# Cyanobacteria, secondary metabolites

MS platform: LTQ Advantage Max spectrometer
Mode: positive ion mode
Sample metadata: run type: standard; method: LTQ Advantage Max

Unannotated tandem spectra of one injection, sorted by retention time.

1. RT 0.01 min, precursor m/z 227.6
**large, >25%** 155.1	191.3	209.1
**medium, 5-25%** 88.1	98.8	102.0	121.2	135.4	149.3	158.3	159.2	168.3	169.3	171.3	181.3	182.9	195.1	196.2	199.1	203.7	207.8	218.4	221.8	222.8
**small, <5%** 147.1	153.3	167.0

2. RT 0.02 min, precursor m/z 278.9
**large, >25%** 149.1	204.1	204.9
**medium, 5-25%** 167.1	198.0	255.6	261.3	279.1
**small, <5%** 141.3	157.4	191.3

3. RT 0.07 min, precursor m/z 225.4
**large, >25%** 165.0	179.1	189.1	201.0	201.8	207.1
**medium, 5-25%** 100.2	105.0	111.1	113.1	114.2	116.9	123.2	147.3	149.3	151.1	160.1	161.3	169.3	180.3	181.3	183.1	184.1	185.0	187.0	191.2	197.3	198.2	200.3	202.9	208.1	209.4	213.1	219.6	220.8	225.3

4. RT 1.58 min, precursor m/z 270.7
**large, >25%** 88.3	147.1	202.2	203.2	204.7	226.9	228.0	235.5	238.9	252.1	253.3	254.0	270.4
**medium, 5-25%** 99.7	142.4	155.9	158.5	160.2	161.1	163.1	174.7	185.0	186.4	187.1	188.8	197.2	209.1	215.5	220.2	221.3	224.0	226.0	237.9	241.1	242.3	246.8

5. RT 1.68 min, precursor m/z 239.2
**large, >25%** 170.9	172.9
**medium, 5-25%** 170.1	172.1	188.6	189.8	190.5

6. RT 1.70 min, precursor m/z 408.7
**large, >25%** 227.0	272.9	340.8
**medium, 5-25%** 158.9	226.4	293.0	293.9	340.1	379.7	380.8
**small, <5%** 341.9

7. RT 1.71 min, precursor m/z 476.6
**large, >25%** 340.6	408.8
**medium, 5-25%** 226.8	272.9	294.9	407.9	446.5	447.5
**small, <5%** 407.0	410.2

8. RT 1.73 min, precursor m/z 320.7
**large, >25%** 204.9	205.9	207.0	227.1	244.2	253.1	254.1	254.7	302.9
**medium, 5-25%** 164.9	221.2	236.2	237.2	243.1	259.3	264.3	265.2	268.8	269.6	270.7	271.6	272.5	274.1	287.3	291.5	292.8	294.5	296.2	296.9	305.8	320.4
**small, <5%** 239.0	241.6	250.2	258.5	277.9

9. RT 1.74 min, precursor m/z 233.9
**large, >25%** 105.1	166.9	214.1	215.1	216.3	217.3	230.7
**medium, 5-25%** 93.3	150.4	159.2	165.1	180.2	184.6	197.9	198.9	202.0	204.9	206.1	218.2	222.1	223.6	227.2
**small, <5%** 85.2	120.2	149.2	167.9	178.4	187.2	210.0	210.9

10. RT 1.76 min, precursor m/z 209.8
**large, >25%** 167.1
**medium, 5-25%** 97.0	123.1	124.2	137.0	138.2	139.1	150.2	163.2	167.9	175.3	176.1	178.1	180.5	184.1	191.1	194.1	197.7	210.1
**small, <5%** 111.3	114.0	135.5	142.6	160.9	174.4	181.8	192.3

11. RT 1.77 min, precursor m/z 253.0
**large, >25%** 169.1	186.6
**medium, 5-25%** 185.8	203.2	204.3

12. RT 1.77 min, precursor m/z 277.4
**large, >25%** 193.0	210.5
**medium, 5-25%** 208.7	209.6	232.9

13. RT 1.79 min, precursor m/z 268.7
**large, >25%** 185.0	201.7	202.6
**medium, 5-25%** 184.1	200.5	225.1	252.0
**small, <5%** 195.1	251.1

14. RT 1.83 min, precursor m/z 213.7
**large, >25%** 158.0
**medium, 5-25%** 141.1	157.4	168.2	172.9	185.0	195.2	214.1
**small, <5%** 171.9

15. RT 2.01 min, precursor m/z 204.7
**large, >25%** 158.9	162.0	176.1	177.1	186.1	187.2	194.7	204.5
**medium, 5-25%** 81.3	108.8	120.4	122.1	123.2	133.2	134.2	145.1	147.3	148.1	148.9	165.1	185.0	189.3	193.7
**small, <5%** 71.3	97.9	112.1	121.2	124.4	138.1	200.9

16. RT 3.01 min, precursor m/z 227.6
**large, >25%** 199.1	209.2
**medium, 5-25%** 79.4	86.1	87.9	95.1	97.2	107.1	109.1	111.3	130.4	135.2	136.2	159.0	163.1	165.1	167.2	168.5	172.5	181.1	182.2	183.0	191.1	192.1	198.0	204.8	210.3
**small, <5%** 100.2	126.3	131.1	143.1	155.1	186.4	203.7	225.1

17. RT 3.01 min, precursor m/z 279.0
**large, >25%** 204.2	204.9
**medium, 5-25%** 149.1	243.1	250.2	279.0

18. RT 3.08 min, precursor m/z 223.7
**large, >25%** 200.8
**medium, 5-25%** 133.1	139.2	153.2	167.0	168.1	177.0	181.2	183.0	194.5	205.0	206.3
**small, <5%** 109.3	121.3	149.1	159.1	163.1	164.7	187.2	195.9

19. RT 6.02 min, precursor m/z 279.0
**large, >25%** 204.7
**medium, 5-25%** 149.1	204.0

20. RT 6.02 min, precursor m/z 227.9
**large, >25%** 109.1	135.0	149.2	156.2	165.2	171.1	172.0	184.5	185.6	186.9	191.2	192.6	199.1	200.3	204.9	209.2	210.3	227.5
**medium, 5-25%** 88.2	106.4	107.3	116.0	121.1	122.0	128.3	139.3	144.7	148.1	157.3	158.6	174.1	175.2	181.4	211.1	215.2	222.8

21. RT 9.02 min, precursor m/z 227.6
**large, >25%** 209.1
**medium, 5-25%** 81.2	95.3	99.2	109.1	111.3	130.7	139.1	143.3	147.2	165.2	167.0	169.2	186.2	191.2	197.1	199.2
**small, <5%** 121.1	153.1	159.0

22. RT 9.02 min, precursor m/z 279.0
**large, >25%** 204.8
**medium, 5-25%** 149.0	261.1

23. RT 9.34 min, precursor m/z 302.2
**large, >25%** 116.1	230.1
**medium, 5-25%** 98.2	212.1	231.2	278.6	283.9	285.2
**small, <5%** 142.6	214.2

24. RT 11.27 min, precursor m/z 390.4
**large, >25%** 372.3	373.4	390.2
**medium, 5-25%** 128.0	143.0	219.3	262.3	273.1	279.1	302.8	331.0	360.9	363.4
**small, <5%** 347.2

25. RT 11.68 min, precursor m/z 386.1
**large, >25%** 154.0	181.9	295.9	302.2
**medium, 5-25%** 295.1	367.3	367.9

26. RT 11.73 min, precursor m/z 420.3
**large, >25%** 173.1	321.5	354.9	402.2	403.3	413.5
**medium, 5-25%** 245.3	249.1	252.1	281.8	319.3	322.2	349.2	352.4	357.1	361.4	367.7	385.4	386.2	396.7	404.5
**small, <5%** 141.3

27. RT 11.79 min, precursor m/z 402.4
**large, >25%** 198.1	311.9	383.8
**medium, 5-25%** 170.1	197.3	283.6	300.1	311.2

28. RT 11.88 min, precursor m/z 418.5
**large, >25%** 232.4	327.7	346.1	347.2
**medium, 5-25%** 249.1	299.6	301.8	324.1	326.2	333.0	339.0	365.2	372.4	383.1	390.7	398.1	400.4	401.4	403.0	404.1	408.4	418.1
**small, <5%** 363.6

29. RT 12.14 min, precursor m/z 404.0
**large, >25%** 312.7	384.9
**medium, 5-25%** 170.1	198.0	199.0	311.8	313.8	384.3	385.7
**small, <5%** 337.6

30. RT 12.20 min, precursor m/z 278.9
**large, >25%** 204.7	261.0
**medium, 5-25%** 146.9	149.2	167.0	179.9	190.4	191.4	219.2	221.3	250.3	251.1	259.8	269.4	273.4
**small, <5%** 172.1	215.4	234.5	235.2	254.3

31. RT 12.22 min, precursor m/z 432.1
**large, >25%** 227.9	302.2	385.9	413.9
**medium, 5-25%** 199.9	295.9	341.8	347.0	358.9

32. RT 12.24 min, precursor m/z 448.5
**large, >25%** 374.5	375.2	403.1
**medium, 5-25%** 298.5	318.5	331.6	343.2	355.8	371.7	376.0	389.4	392.7	402.2	404.3	414.2	427.2	430.0
**small, <5%** 381.5	406.2	431.1	440.0

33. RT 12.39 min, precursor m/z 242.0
**large, >25%** 95.2	176.0	197.7	213.9	219.1	225.1	227.9	229.8	233.8	241.7
**medium, 5-25%** 86.1	121.6	129.4	156.1	161.9	183.0	199.7	210.1	231.9
**small, <5%** 186.2	196.0

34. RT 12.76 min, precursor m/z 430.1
**large, >25%** 302.1	346.1	358.0
**medium, 5-25%** 225.9	339.9	412.1	427.9

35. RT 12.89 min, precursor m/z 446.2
**large, >25%** 242.0	302.2	358.2	381.3	382.4	400.0	402.0	428.1
**medium, 5-25%** 277.9	330.3	353.0	356.0	356.9	361.4	370.4	373.9	386.0	390.0	391.2	410.2	414.3	427.4	429.9	443.4	446.2
**small, <5%** 128.3	214.2	260.3	303.2	326.8	346.4

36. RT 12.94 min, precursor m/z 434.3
**large, >25%** 362.2	399.0	416.6
**medium, 5-25%** 363.2	412.4	414.6
**small, <5%** 400.2

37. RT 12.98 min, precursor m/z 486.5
**large, >25%** 413.2	414.1	415.1
**medium, 5-25%** 373.0	402.1	431.8	452.1	468.2
**small, <5%** 407.0	440.5

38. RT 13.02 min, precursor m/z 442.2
**large, >25%** 237.9	302.2	352.0	409.2	424.0
**medium, 5-25%** 210.1	370.2	381.1	396.1	408.5	410.3

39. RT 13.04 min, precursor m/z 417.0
**large, >25%** 212.2	299.2	302.0	343.0	347.0	353.3	398.3	399.0
**medium, 5-25%** 172.3	183.6	208.2	235.3	281.2	293.0	323.1	327.0	328.9	339.5	359.2	362.9	381.1
**small, <5%** 355.1

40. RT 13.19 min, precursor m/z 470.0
**large, >25%** 452.1
**medium, 5-25%** 300.0	361.7	433.7	451.4
**small, <5%** 265.8	379.6
